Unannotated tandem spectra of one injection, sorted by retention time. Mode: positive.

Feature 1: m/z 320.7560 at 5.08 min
114.0903|865,142.0856|811,150.1290|532,185.1648|485,196.1332|573,202.1914|778
213.1597|684,220.1677|999,276.7099|349,277.2111|129

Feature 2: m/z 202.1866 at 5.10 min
103.0525|324,107.0488|999,115.0532|204,117.0669|348,125.0675|182,131.0488|666
132.0517|179,132.0792|176,142.0674|194,151.0860|401

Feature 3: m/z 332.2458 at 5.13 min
112.0858|347,114.0902|791,142.0857|999,185.1647|188,196.1336|124,213.1597|354
220.1678|153,225.1714|226,227.1757|86,326.2435|443

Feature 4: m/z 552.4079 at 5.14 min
116.0697|999,142.0862|103,196.1327|197,213.1238|554,213.1592|123,214.1254|103
229.1183|92,229.1552|138,326.2437|261,328.1844|100

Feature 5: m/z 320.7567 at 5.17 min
114.0903|747,142.0857|751,150.1291|480,185.1649|436,196.1333|471,202.1913|693
213.1599|574,220.1677|999,276.7096|353,277.2112|136

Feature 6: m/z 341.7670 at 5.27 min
114.0903|999,141.1129|81,142.0856|989,143.0889|70,185.1648|238,213.1598|329
244.2132|308,255.1704|72,326.2438|278,341.7707|102

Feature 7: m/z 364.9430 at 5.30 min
129.1015|224,227.1759|96,283.7177|137,327.7678|242,328.2693|88,358.9429|267
359.2761|162,360.9465|253,361.2807|232,364.9465|999

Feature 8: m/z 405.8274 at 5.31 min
114.0901|500,142.0856|999,185.1649|202,213.1594|242,227.1748|124,255.1706|121
326.2439|555,340.2592|146,372.3332|94,405.8309|100

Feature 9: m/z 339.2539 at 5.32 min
100.1109|89,112.0858|70,114.0903|899,141.1128|82,142.0856|999,185.1650|259
213.1598|340,227.1790|90,244.2131|291,326.2437|314

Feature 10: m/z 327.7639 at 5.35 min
100.1108|999,114.0903|319,142.0857|309,185.1649|172,202.1913|359,210.1488|170
213.1598|219,227.1755|637,283.7174|247,326.2437|357

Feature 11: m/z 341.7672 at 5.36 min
100.1108|83,114.0903|898,142.0856|999,185.1649|263,213.1599|323,227.1791|88
244.2130|298,326.2438|327,340.2596|81,341.7706|125

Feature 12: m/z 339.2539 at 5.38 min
100.1111|104,114.0904|916,141.1125|88,142.0858|999,185.1648|270,213.1598|357
227.1789|88,244.2132|309,283.1443|295,326.2436|293

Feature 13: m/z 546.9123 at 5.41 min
116.0698|999,129.1026|97,213.1223|390,310.1793|95,338.2051|100,365.1691|107
500.3451|229,501.3484|186,544.3332|131,546.9138|383

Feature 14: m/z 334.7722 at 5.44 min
100.1108|999,114.0907|87,128.1063|123,156.1017|99,157.1373|114,202.1917|177
210.1486|88,227.1751|88,234.1834|205,290.7256|106

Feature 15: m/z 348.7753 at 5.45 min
100.1109|237,114.0904|999,128.1065|565,142.0857|994,156.1015|509,185.1647|351
213.1597|398,244.2133|466,326.2438|232,348.7786|215

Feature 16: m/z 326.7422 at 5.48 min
100.1108|898,114.0904|999,128.1066|117,142.0860|391,150.1295|191,157.1376|107
185.1652|239,196.1335|123,213.1600|195,227.1752|96

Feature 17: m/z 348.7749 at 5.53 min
100.1107|843,114.0903|873,128.1062|437,142.0856|999,156.1014|322,185.1649|246
213.1596|230,227.1774|241,244.2132|439,340.2595|387

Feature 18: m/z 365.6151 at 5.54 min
129.1015|742,142.0858|171,202.1913|198,213.1598|384,257.1974|224,269.7018|426
294.8920|309,326.2440|999,359.9476|408,363.9471|306

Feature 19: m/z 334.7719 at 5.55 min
100.1108|999,114.0902|142,128.1064|92,142.0858|147,199.1801|87,202.1914|165
210.1492|106,227.1755|206,234.1836|202,290.7255|126

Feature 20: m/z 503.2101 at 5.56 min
116.0695|147,129.1012|343,130.0652|75,183.0926|112,184.0761|445,213.1230|250
229.0972|999,230.0993|87,257.1985|78,385.2911|106

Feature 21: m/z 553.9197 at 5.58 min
129.1014|76,148.0751|58,160.0425|76,266.0844|152,283.1109|174,385.2925|45
396.1948|44,551.2889|259,552.2919|87,553.9232|999

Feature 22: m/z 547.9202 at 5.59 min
148.0749|249,150.0910|203,160.0430|330,266.0845|847,269.1857|199,283.1112|999
284.1138|92,396.1952|250,445.2473|104,547.9233|417

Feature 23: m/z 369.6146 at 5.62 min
114.0903|329,142.0855|999,171.1492|337,199.1440|178,213.1597|177,227.1752|236
269.7018|234,312.2278|600,326.2436|281,340.2591|221

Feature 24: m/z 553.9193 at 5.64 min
142.0857|240,160.0426|182,266.0847|443,283.1112|536,312.2280|369,370.2942|196
396.1952|160,551.2897|999,552.2923|330,553.9236|928

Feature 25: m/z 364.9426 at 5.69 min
111.0430|117,129.1013|215,142.0854|101,155.0698|154,173.0808|999,217.1071|738
218.1102|92,358.9427|140,359.2755|107,364.9460|743

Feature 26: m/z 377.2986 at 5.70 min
114.0904|247,142.0857|393,196.1333|316,202.1914|406,213.1599|265,220.1678|755
276.7097|805,277.2112|251,326.2437|999,333.2516|468

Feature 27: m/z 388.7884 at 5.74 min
112.0859|302,114.0903|478,142.0856|999,196.1334|177,213.1598|259,220.1678|315
225.1711|237,276.7098|386,326.2438|674,333.2516|261

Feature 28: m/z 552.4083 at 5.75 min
107.0481|386,128.1063|284,148.0752|772,150.0908|431,160.0430|748,196.1331|205
266.0847|999,283.1112|770,326.2437|297,396.1944|233

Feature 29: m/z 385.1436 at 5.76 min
112.0859|212,114.0903|999,142.0856|777,185.1648|131,196.1333|182,213.1596|188
220.1675|180,255.1702|106,276.7097|98,326.2437|319

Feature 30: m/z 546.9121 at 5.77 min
148.0753|256,150.0908|193,160.0431|306,261.1600|99,266.0847|950,269.1850|236
283.1110|999,396.1954|310,445.2490|150,546.9166|312

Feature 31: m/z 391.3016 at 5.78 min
112.0858|288,114.0902|479,142.0857|999,196.1334|200,213.1600|273,220.1678|331
225.1712|235,276.7100|396,326.2437|658,333.2523|263

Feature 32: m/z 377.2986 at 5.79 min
114.0903|222,142.0857|412,196.1333|308,202.1914|497,213.1599|229,220.1678|840
276.7098|962,277.2114|302,326.2438|999,333.2519|570

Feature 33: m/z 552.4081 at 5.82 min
107.0479|338,128.1064|282,134.0263|209,148.0751|752,150.0907|404,156.1018|186
160.0430|762,266.0847|999,269.1858|173,283.1114|741

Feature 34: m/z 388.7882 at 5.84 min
114.0904|601,142.0855|999,171.1493|310,199.1441|164,213.1597|123,255.1704|139
276.7097|134,312.2280|379,326.2444|213,340.2596|131

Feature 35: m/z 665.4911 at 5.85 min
142.0857|374,202.1912|525,220.1676|457,276.7099|934,277.2109|269,326.2436|647
333.2519|943,333.7533|413,377.3016|999,377.8032|409

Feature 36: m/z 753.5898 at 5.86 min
128.1060|207,132.1011|310,312.2289|197,326.2440|999,327.2452|183,439.3274|452
554.9324|196,555.4327|195,560.9318|327,561.4343|191

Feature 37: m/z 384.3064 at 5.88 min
100.1108|717,142.0857|274,202.1914|439,220.1677|426,227.1755|461,283.7175|845
284.2193|271,326.2437|520,340.2594|999,340.7612|222

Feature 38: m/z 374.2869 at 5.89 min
129.1016|143,142.0857|390,202.1913|245,220.1678|280,276.7099|476,277.2117|155
326.2438|375,333.2517|450,333.7534|191,374.2903|999

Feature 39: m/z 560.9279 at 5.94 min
116.0697|117,129.1017|120,213.1230|74,289.1216|159,326.2449|50,340.2595|59
385.2919|99,554.9344|80,555.4330|94,560.9318|999

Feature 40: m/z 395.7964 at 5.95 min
114.0903|645,142.0856|999,185.1648|276,213.1596|318,244.2130|106,255.1703|160
326.2435|536,327.2469|91,340.2595|162,357.2969|170

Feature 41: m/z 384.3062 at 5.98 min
100.1108|885,142.0857|308,202.1915|509,210.1490|263,227.1757|747,283.7177|999
284.2194|331,326.2440|871,340.2597|882,340.7613|236

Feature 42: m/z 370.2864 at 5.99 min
129.1015|129,257.1974|38,294.8925|52,295.2262|32,312.2893|18,358.9451|28
364.2864|232,364.9530|65,365.2867|15,370.2899|999

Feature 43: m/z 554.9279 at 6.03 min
116.0695|61,129.1018|88,160.0432|62,266.0848|119,269.1862|57,283.1107|159
385.2932|56,551.2902|267,552.2927|95,554.9314|999

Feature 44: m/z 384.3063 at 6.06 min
100.1108|511,142.0856|428,196.1331|284,216.2070|370,220.1677|698,227.1756|393
276.7097|782,283.7176|379,326.2437|931,340.2595|999

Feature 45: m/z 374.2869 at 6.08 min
129.1016|109,257.1973|36,276.7106|39,294.8934|38,333.2515|33,368.2859|97
368.9514|35,370.2901|46,370.9586|37,374.2900|999

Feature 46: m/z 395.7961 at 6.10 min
100.1108|467,112.0861|180,114.0904|582,142.0857|999,185.1650|242,213.1600|300
227.1754|245,276.7102|204,326.2441|591,340.2600|398

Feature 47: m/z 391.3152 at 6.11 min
100.1108|999,202.1914|320,227.1757|368,234.1834|203,290.7256|606,291.2272|186
326.2439|260,340.2592|362,347.2674|430,347.7689|153

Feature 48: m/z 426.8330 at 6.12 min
142.0857|263,202.1914|200,213.1599|242,220.1680|220,269.7019|149,276.7100|422
277.2113|140,326.2438|999,382.7857|432,383.2874|190

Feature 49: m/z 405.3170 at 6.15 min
100.1108|999,114.0903|548,128.1063|247,142.0857|935,156.1014|344,185.1649|370
213.1599|410,326.2440|472,340.2597|567,405.3209|248

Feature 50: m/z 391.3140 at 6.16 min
100.1108|999,202.1915|370,227.1756|361,234.1836|324,290.7254|773,291.2271|255
326.2439|219,340.2593|389,347.2675|526,347.7690|211

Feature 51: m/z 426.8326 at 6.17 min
142.0856|289,202.1914|158,213.1598|224,220.1677|207,276.7097|539,277.2113|166
326.2438|999,327.2468|145,382.7861|726,383.2874|325

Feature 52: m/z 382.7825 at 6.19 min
100.1110|580,114.0901|371,142.0858|694,216.2068|380,220.1679|745,227.1754|469
276.7100|900,283.7178|484,326.2441|858,340.2600|999

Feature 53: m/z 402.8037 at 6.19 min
100.1108|999,114.0904|579,128.1063|281,142.0856|983,156.1013|381,185.1648|402
213.1600|393,227.1759|174,326.2440|532,340.2594|468

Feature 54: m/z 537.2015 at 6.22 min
116.0698|133,129.1020|111,142.0861|62,155.0699|72,213.1230|73,433.2065|80
533.2103|999,534.2135|624,535.2156|167,537.2061|172

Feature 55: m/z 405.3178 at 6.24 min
100.1108|240,114.0904|620,142.0857|999,156.1015|295,185.1648|330,213.1597|383
326.2437|697,340.2593|341,357.2971|237,405.3204|241

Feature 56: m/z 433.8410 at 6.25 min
142.0856|377,202.1914|430,220.1677|480,276.7099|694,277.2113|232,326.2437|782
333.2518|999,333.7534|371,340.2593|238,389.7939|558

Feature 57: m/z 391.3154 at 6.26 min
100.1108|999,142.0855|284,216.2070|278,220.1676|242,227.1755|500,283.7175|693
290.7256|293,326.2440|299,340.2594|470,347.2672|592

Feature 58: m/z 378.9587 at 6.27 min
95.0844|29,129.1016|146,257.1972|44,276.7099|25,294.8923|46,295.2267|28
372.9581|150,373.2912|115,376.7798|53,378.9618|999

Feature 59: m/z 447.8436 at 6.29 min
114.0906|294,142.0856|754,185.1648|203,213.1599|278,276.7096|307,326.2439|999
333.2521|280,340.2597|272,349.2381|225,389.7942|180

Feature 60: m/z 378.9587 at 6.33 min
129.1016|102,257.1972|31,294.8923|42,295.2261|25,372.9585|109,373.2909|91
374.9616|74,375.2961|74,376.7798|41,378.9621|999

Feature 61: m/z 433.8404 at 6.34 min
142.0855|436,202.1913|413,220.1677|436,276.7097|791,277.2116|246,326.2439|794
333.2516|999,333.7534|377,389.7939|802,390.2953|363

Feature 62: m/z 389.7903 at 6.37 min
100.1107|726,142.0857|338,216.2070|448,227.1756|929,283.7175|999,284.2194|337
326.2440|263,340.2594|617,347.2671|708,347.7693|325

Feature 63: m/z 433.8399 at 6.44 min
100.1109|323,142.0856|476,213.1597|279,220.1678|271,276.7100|752,326.2438|999
333.2518|491,340.2596|334,389.7935|957,390.2953|449

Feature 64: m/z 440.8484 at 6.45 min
100.1108|254,142.0856|235,202.1913|310,227.1755|217,276.7097|240,283.7176|338
326.2437|347,340.2595|999,340.7611|266,396.8016|400

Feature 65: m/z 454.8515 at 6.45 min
100.1108|349,114.0905|389,142.0856|777,185.1650|344,213.1596|380,227.1757|223
255.1709|166,326.2439|999,327.2469|187,340.2594|676

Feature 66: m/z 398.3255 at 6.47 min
100.1108|999,216.2072|261,227.1752|263,234.1837|250,290.7257|559,291.2267|198
326.2441|166,340.2594|237,354.2753|495,354.7771|148

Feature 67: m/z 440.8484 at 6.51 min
142.0856|266,202.1914|279,220.1678|239,276.7098|318,283.7179|349,326.2438|392
340.2596|999,340.7612|265,396.8015|583,397.3033|263

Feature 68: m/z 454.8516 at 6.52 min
100.1108|202,114.0903|353,142.0858|752,185.1647|272,213.1599|323,227.1756|137
255.1708|128,326.2436|999,327.2467|173,340.2592|388

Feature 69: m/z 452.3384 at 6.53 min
100.1107|188,114.0904|321,142.0856|707,185.1648|245,213.1599|338,227.1756|121
255.1707|124,326.2438|999,327.2470|163,340.2593|386

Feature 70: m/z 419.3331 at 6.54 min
100.1108|999,128.1062|305,129.1021|106,142.0857|152,149.0227|161,156.1013|405
227.1759|112,340.2594|263,354.2757|147,419.3355|137

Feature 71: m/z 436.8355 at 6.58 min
100.1108|999,114.0903|871,142.0857|847,213.1596|349,220.1676|554,227.1757|428
276.7100|574,283.7178|483,326.2440|882,340.2598|824

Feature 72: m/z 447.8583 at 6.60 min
100.1109|722,142.0858|408,202.1916|477,227.1756|407,283.7180|511,326.2443|471
340.2593|604,347.2675|999,347.7689|378,403.8098|604

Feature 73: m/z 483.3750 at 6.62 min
142.0855|194,202.1911|176,213.1598|195,220.1674|86,326.2436|999,327.2469|161
333.2534|88,382.7862|328,383.2885|127,439.3274|330

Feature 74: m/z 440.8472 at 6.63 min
100.1110|579,142.0855|602,227.1753|343,276.7096|491,283.7178|443,326.2435|721
333.2520|386,340.2594|999,396.8019|819,397.3029|355

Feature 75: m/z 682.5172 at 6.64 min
142.0856|48,185.1649|84,196.1332|154,213.1597|209,227.1739|23,326.2437|999
327.2467|168,439.3273|338,440.3303|72,552.4123|55

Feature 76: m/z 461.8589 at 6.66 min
100.1108|698,114.0904|366,142.0856|816,156.1017|183,185.1649|339,213.1597|447
227.1757|159,326.2438|999,327.2464|161,340.2593|646

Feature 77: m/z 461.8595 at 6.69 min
100.1108|538,114.0902|329,142.0858|766,156.1018|170,185.1649|262,213.1600|402
326.2437|999,340.2592|643,355.7859|161,461.8629|153

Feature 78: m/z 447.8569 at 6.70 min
100.1108|570,142.0857|718,213.1598|676,227.1755|427,276.7094|356,283.7176|477
326.2439|556,340.2597|999,347.2674|655,403.8095|699

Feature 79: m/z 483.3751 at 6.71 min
142.0857|377,202.1920|258,213.1598|252,276.7104|416,326.2439|999,333.2514|204
382.7862|511,383.2884|248,439.3285|818,439.8300|240

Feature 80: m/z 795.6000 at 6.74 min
116.0694|116,185.1643|82,196.1330|227,213.1604|139,312.2279|110,326.2437|999
327.2470|199,439.3279|505,440.3313|163,552.4119|370

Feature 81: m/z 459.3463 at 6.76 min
100.1109|377,114.0905|314,142.0857|728,156.1016|139,185.1647|205,213.1600|341
227.1751|166,326.2441|999,327.2473|158,340.2589|553

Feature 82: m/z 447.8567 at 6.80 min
100.1107|625,142.0857|354,227.1754|355,283.7176|497,290.7250|248,326.2437|319
340.2592|999,347.2682|307,403.8091|727,404.3101|288

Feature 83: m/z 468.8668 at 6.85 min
100.1107|999,114.0901|260,128.1064|178,142.0857|601,156.1017|329,185.1646|204
213.1599|326,326.2441|584,340.2587|836,468.8699|209

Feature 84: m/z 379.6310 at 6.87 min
129.1012|999,220.1678|247,227.1747|230,257.1963|223,276.7084|350,294.8923|228
333.2518|212,373.9630|449,374.2967|270,377.2798|292

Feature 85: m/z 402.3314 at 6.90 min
100.1110|687,114.0905|341,131.1171|910,210.1488|331,227.1752|704,244.2020|712
283.7178|934,284.2189|356,326.2436|999,340.2603|846

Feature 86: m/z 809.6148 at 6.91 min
210.1486|170,213.1597|167,326.2439|999,327.2471|168,340.2589|105,439.3273|132
453.3430|354,454.3464|85,566.4277|244,567.4288|76

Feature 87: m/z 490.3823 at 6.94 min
142.0855|338,202.1911|420,213.1597|214,276.7099|343,283.7172|227,326.2436|956
389.7935|999,390.2953|423,446.3357|492,446.8378|253

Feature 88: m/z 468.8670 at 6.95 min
100.1108|968,114.0902|310,142.0855|811,156.1017|259,185.1649|201,213.1597|384
227.1749|217,326.2437|687,340.2592|999,354.2751|217

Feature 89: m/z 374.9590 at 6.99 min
129.1017|825,220.1684|313,276.7089|591,283.7153|238,326.2422|300,333.2520|402
368.9564|209,372.2741|301,372.9473|211,374.9606|999

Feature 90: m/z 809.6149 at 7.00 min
116.0700|118,196.1342|214,213.1599|178,326.2440|999,327.2467|214,340.2592|392
439.3278|512,453.3434|259,552.4109|231,566.4251|155

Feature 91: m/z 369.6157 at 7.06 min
95.0852|164,129.1017|999,130.1043|173,173.0811|238,227.1741|173,294.8917|190
326.2435|172,340.2599|211,364.2844|370,367.1315|242

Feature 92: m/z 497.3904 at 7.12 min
100.1107|316,142.0855|294,202.1910|464,283.7177|280,326.2436|737,340.2587|484
396.8014|999,397.3033|423,453.3436|723,453.8452|288

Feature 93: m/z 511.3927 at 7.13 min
114.0895|94,142.0854|202,185.1649|98,213.1598|200,227.1764|63,326.2440|999
327.2466|172,340.2593|133,439.3270|108,453.3440|110

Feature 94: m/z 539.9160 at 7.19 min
114.0910|204,142.0858|541,202.1916|233,213.1596|263,312.2286|432,326.2443|999
327.2467|265,340.2604|271,439.3276|797,439.8317|220

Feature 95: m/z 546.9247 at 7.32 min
142.0854|430,202.1920|251,213.1600|213,326.2436|999,327.2460|196,340.2597|267
439.3271|157,446.3359|467,446.8375|276,502.8784|144

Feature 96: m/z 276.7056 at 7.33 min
103.0526|177,105.0684|999,114.0903|672,129.1017|322,150.1291|262,182.1171|186
185.1639|430,191.0865|360,192.0934|472,220.0872|608

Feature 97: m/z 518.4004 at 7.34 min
100.1106|101,114.0900|106,142.0861|214,185.1658|130,213.1599|267,326.2438|999
327.2460|192,340.2597|289,453.3439|147,467.3584|68

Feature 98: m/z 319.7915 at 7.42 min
95.0845|452,105.0697|219,109.1007|187,114.0903|358,129.1020|999,130.1062|219
133.1013|161,144.0431|523,162.9737|269,257.1966|180

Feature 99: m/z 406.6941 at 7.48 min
130.0639|99,225.1241|51,327.1526|73,327.6544|43,341.1488|59,350.1549|257
350.6569|96,384.6826|72,397.6916|65,406.6972|999

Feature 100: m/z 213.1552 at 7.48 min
98.0585|999,114.0892|223,116.0285|180,138.1258|347,154.0745|467,169.0751|257
183.1467|219,202.0769|210,211.0887|382,211.1432|669

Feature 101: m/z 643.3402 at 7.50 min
116.0696|147,142.0861|144,171.1491|247,199.1442|278,213.1597|202,298.2124|402
312.2275|999,326.2440|137,411.2952|410,524.3799|156

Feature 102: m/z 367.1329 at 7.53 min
100.1107|221,114.0901|63,129.1018|73,157.0774|56,175.0884|51,195.0628|261
281.1001|413,282.1038|51,340.2616|52,367.1365|999

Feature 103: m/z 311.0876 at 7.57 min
115.0530|875,129.1024|586,136.9742|226,187.0396|263,191.0849|999,192.0882|280
202.0789|381,203.0851|540,205.0986|230,219.0800|518

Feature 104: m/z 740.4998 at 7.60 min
100.1104|222,142.0858|135,196.1327|204,210.1483|241,213.1596|175,326.2440|800
340.2593|999,453.3424|428,454.3455|167,566.4289|269

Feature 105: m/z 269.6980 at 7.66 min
95.0843|220,109.1014|236,129.1034|172,194.9904|293,195.0902|149,196.0761|168
213.1604|600,223.0859|999,241.0970|257,251.0822|423

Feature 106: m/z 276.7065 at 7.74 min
114.0909|230,129.1010|430,191.0850|699,192.0942|861,197.1284|292,201.0465|207
202.0778|407,203.0855|409,219.0803|238,220.0885|999

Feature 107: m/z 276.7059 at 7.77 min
109.0990|80,129.1022|145,151.0014|85,191.0847|115,192.0932|350,197.1277|129
203.0863|172,205.0995|138,220.0876|999,235.1153|88

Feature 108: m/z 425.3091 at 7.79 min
114.0912|212,129.1017|371,142.0853|183,171.1489|698,196.1331|803,199.1431|231
312.2277|999,313.2312|185,326.2452|142,425.3125|315

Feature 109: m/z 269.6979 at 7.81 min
114.0900|999,115.0545|131,116.9098|131,129.1027|157,142.0847|213,144.0432|196
171.1466|270,185.1645|336,191.1170|151,196.1329|222

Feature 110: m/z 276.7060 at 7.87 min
114.0902|466,129.1006|143,142.0844|145,150.1287|999,182.1178|150,185.1640|574
192.0936|164,196.1327|221,213.1594|517,220.0873|231

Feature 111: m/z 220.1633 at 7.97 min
105.0690|999,106.0713|463,122.0950|987,134.9558|755,178.0828|475,191.0858|658
193.0999|889,207.0319|500,213.1615|487,217.1035|512

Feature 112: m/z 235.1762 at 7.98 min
96.0780|232,101.0012|155,103.0536|221,105.0688|999,112.1161|149,135.9280|144
164.0500|175,169.0314|180,171.9716|160,188.9017|216

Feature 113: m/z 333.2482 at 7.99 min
114.0903|135,150.1290|271,185.1654|182,196.1334|284,213.1596|248,220.1675|805
235.1805|309,276.7102|201,326.2437|999,327.2472|162

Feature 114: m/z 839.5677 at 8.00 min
142.0855|116,196.1324|203,213.1589|163,326.2440|999,327.2468|216,439.3279|472
440.3311|110,552.4131|212,553.4139|69,665.4954|135

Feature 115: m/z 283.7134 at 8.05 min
95.0838|61,129.1015|46,191.0846|137,192.0925|253,193.0952|35,202.0788|40
203.0856|59,220.0884|236,221.0921|53,228.2318|999

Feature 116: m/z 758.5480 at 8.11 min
142.0858|397,171.1487|204,199.1441|413,213.1598|361,298.2128|318,312.2279|999
326.2441|300,411.2964|973,412.2997|202,524.3810|509

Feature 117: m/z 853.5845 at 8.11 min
100.1106|254,196.1333|147,210.1487|202,213.1598|204,326.2434|999,327.2471|177
340.2594|730,439.3271|195,453.3429|559,566.4274|247

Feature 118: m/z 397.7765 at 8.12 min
95.0834|201,100.1109|315,114.0902|242,129.1010|280,130.0642|999,196.1329|231
213.1624|195,215.1376|220,321.1100|263,326.2445|271

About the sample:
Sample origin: Photorhabdus or Xenorhabdus
MS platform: impact
Preparation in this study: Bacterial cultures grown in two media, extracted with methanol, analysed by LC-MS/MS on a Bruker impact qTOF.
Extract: methanol
Method: Bruker impact qTOF LC-MS/MS
Material: bacterial culture extract
Data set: PhotoXeno Thai screen
Tags: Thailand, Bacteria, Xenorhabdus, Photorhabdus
